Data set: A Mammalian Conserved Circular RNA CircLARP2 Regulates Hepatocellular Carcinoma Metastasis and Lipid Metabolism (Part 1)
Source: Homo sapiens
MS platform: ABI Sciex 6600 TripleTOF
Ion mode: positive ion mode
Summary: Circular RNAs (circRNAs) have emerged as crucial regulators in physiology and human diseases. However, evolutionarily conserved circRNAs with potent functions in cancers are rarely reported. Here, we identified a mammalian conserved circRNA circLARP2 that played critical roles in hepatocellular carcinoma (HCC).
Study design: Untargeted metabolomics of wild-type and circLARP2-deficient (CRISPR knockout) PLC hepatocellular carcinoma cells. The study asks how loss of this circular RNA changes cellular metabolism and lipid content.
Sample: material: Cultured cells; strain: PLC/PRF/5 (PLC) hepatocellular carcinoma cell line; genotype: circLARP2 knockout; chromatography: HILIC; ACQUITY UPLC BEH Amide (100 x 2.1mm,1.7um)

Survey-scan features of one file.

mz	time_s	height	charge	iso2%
1058.7009	824	2.1e6	1	-
537.5229	825	8.0e6	1	-
1019.8054	825	5.7e6	1	-
1158.0574	825	3.7e6	1	-
264.2679	826	2.2e7	1	-
617.6055	826	1.2e7	-	-
634.6113	826	1.1e7	1	-
563.5387	826	8.8e6	1	-
794.6834	826	5.3e6	1	-
282.2784	826	4.2e6	-	-
262.2524	826	2.6e6	-	-
555.5337	826	2.4e6	-	-
818.6613	827	2.5e7	1	-
650.6426	827	1.8e7	1	13
313.2729	827	1.7e7	1	-
614.6221	827	1.7e7	1	10
614.5722	827	5.7e6	1	-
1174.0544	827	4.9e6	1	-
635.4992	827	4.1e6	-	-
1200.0661	827	3.3e6	1	-
602.6212	827	2.5e6	1	-
812.6971	827	2.4e6	-	-
784.6203	827	2.6e7	1	10
645.5409	827	1.6e7	1	-
892.6741	827	1.6e7	1	-
863.6950	827	1.3e7	1	-
920.7073	827	8.7e6	1	-
341.3043	827	7.1e6	-	-
760.6167	827	5.1e6	1	-
1216.0623	827	4.2e6	1	-
703.5741	827	2.0e6	-	-
840.6886	828	1.2e7	-	-
874.6522	828	2.9e6	-	-
1657.4060	828	2.4e6	-	-
217.9596	828	1.9e6	-	-
368.3229	828	1.7e6	-	-
814.6689	829	8.6e6	-	-
1434.2156	829	4.4e6	1	-
643.6018	829	2.3e6	-	-
803.6681	831	2.3e6	-	-
797.6887	832	1.8e7	1	-
894.6932	832	1.2e7	1	-
1659.3683	832	6.9e6	1	69
855.6563	832	6.8e6	-	-
1242.5227	832	6.3e6	2	-
1685.3816	832	5.7e6	1	47
1656.3986	832	4.8e6	-	-
1234.5316	832	4.6e6	-	-
226.1196	832	4.0e6	-	-
641.5905	832	3.2e6	-	-
340.2920	832	2.5e6	-	-
204.0457	832	2.2e6	-	-
1641.3782	832	4.1e6	2	-
1650.8682	832	3.8e6	-	-
631.5636	833	8.8e6	1	-
367.3198	833	8.4e6	-	-
835.1740	833	6.1e6	-	-
1652.3713	834	1.6e7	1	57
339.2886	834	1.1e7	-	-
1652.8729	834	9.8e6	2	-
666.6030	834	9.7e6	-	-
605.5499	834	9.5e6	1	-
640.5852	834	8.3e6	-	-
1242.0150	834	5.0e6	-	-
868.6689	834	4.8e6	-	-
1235.0326	834	3.6e6	-	-
774.6347	834	2.3e6	-	-
1245.0257	835	8.9e6	2	-
1655.3823	835	3.8e6	-	-
810.6779	835	3.5e6	1	-
578.5193	835	2.2e6	-	-
664.4555	836	1.9e6	-	-
778.6064	837	9.4e6	1	13
866.6595	837	9.1e6	1	-
790.6658	837	6.7e6	1	-
850.6709	837	4.0e6	-	-
1460.2321	837	3.9e6	1	61
1277.0128	837	3.3e6	-	-
838.1833	837	3.0e6	-	-
1280.0257	837	3.0e6	-	-
744.5883	837	2.5e6	-	-
733.5545	837	2.4e6	-	-
684.6495	837	2.3e6	-	-
1486.2448	837	2.3e6	-	-
661.5161	837	2.2e6	-	-
598.5745	837	2.0e6	-	-
775.6394	837	1.8e6	1	-
603.5309	838	1.6e7	1	-
645.5416	838	1.1e7	1	-
854.6983	838	9.0e6	1	-
905.6671	838	8.9e6	1	-
636.6277	838	7.7e6	1	-
899.6516	838	5.7e6	1	-
869.1670	838	3.2e6	-	-
864.6997	838	3.2e6	-	-
618.6180	838	3.1e6	1	-
918.6917	838	2.5e6	1	-
786.6349	838	2.0e6	1	-
687.5312	838	1.8e6	1	-
773.6234	838	1.8e6	-	-
619.5039	838	1.7e6	-	-
629.5468	839	4.6e6	-	-
658.6088	839	1.9e6	-	-
808.5813	839	1.8e6	-	-
589.5544	839	1.8e6	1	-
782.5661	839	3.0e6	-	-
671.5577	840	1.1e7	1	10
610.6121	840	4.7e6	1	-
697.5731	840	3.3e6	1	-
967.6364	840	1.9e6	-	-
592.6015	840	1.8e6	-	-
580.6016	841	2.8e6	1	-
866.6992	842	2.6e6	1	-
823.6748	842	1.7e6	-	-
657.5812	843	2.1e6	-	-
686.5834	845	1.8e7	1	15
988.7643	845	4.2e6	1	23
1010.7461	845	4.1e6	1	-
687.6270	845	3.5e6	1	-
732.5832	845	3.3e6	1	-
1341.3062	845	2.5e6	1	-
971.7574	845	1.9e6	-	-
266.2834	845	1.9e6	-	-
265.2713	846	2.4e7	1	-
820.7004	846	1.7e7	1	-
1296.2481	846	1.6e7	1	47
282.2785	846	1.6e7	1	-
600.6064	846	1.5e7	1	-
693.6874	846	1.5e7	1	-
860.6932	846	1.5e7	1	16
976.7638	846	1.1e7	1	21
828.6454	846	1.0e7	1	18
749.7472	846	9.8e6	1	17
838.7128	846	9.3e6	1	19
652.6587	846	9.2e6	1	12
998.7464	846	7.8e6	1	18
721.7170	846	7.7e6	1	-
658.6486	846	7.5e6	1	15
692.6646	846	7.0e6	-	-
735.7310	846	6.9e6	1	12
1368.9145	846	2.3e6	1	-
738.5953	846	1.8e6	-	-
647.6510	846	1.7e6	-	-
1292.2149	848	1.9e7	1	55
802.6301	848	1.1e7	1	13
636.6266	848	6.7e6	1	-
661.6110	848	5.4e6	1	-
660.5670	848	3.7e6	1	-
695.6975	848	3.0e6	1	-
822.7105	848	2.6e6	-	-
1389.8935	848	2.2e6	-	-
1367.9133	848	2.2e6	-	-
1482.2981	849	8.0e6	1	51
1270.2319	849	6.6e6	1	60
723.7299	849	2.8e6	1	-
340.3569	849	1.9e6	-	-
852.6460	850	1.7e7	1	-
1266.1991	850	1.6e7	1	47
843.7309	850	7.6e6	1	18
574.5912	850	5.9e6	1	-
1244.2169	850	5.8e6	1	39
667.6727	850	4.8e6	1	-
711.6276	850	4.4e6	1	-
252.2679	850	4.1e6	-	-
896.6491	850	3.7e6	1	-
666.6497	850	3.7e6	-	-
1434.3000	850	2.9e6	1	-
709.7167	850	2.0e6	-	-
824.6870	850	2.0e6	1	-
308.2938	850	1.9e6	-	-
368.3878	850	1.7e6	-	-
786.6697	850	1.7e6	-	-
651.6439	851	1.3e7	-	-
656.6323	851	1.1e7	1	-
602.6227	851	4.9e6	1	-
236.2367	851	4.7e6	-	-
1456.2827	852	1.6e7	1	57
922.7233	852	2.2e6	-	-
1238.0157	852	1.7e6	-	-
1646.3676	852	2.6e7	1	67
850.6519	852	1.6e7	1	-
857.7535	852	1.6e7	1	17
1624.3855	852	1.4e7	1	62
904.7130	852	6.3e6	1	-
674.6430	852	4.3e6	1	-
856.7372	852	2.8e6	-	-
913.8164	852	2.8e6	1	-
923.7267	852	2.1e6	-	-
880.7137	853	6.4e6	1	-
842.7034	853	1.7e6	-	-
902.6621	854	1.9e6	-	-
884.7083	855	1.4e7	1	17
988.7639	855	7.5e6	1	27
646.6478	855	4.1e6	1	-
970.7532	855	4.1e6	1	24
671.5582	855	3.0e6	1	-
832.6765	856	2.5e6	1	-
280.2628	857	2.6e6	-	-
1297.2515	857	2.4e6	1	-
612.6065	858	2.5e7	1	-
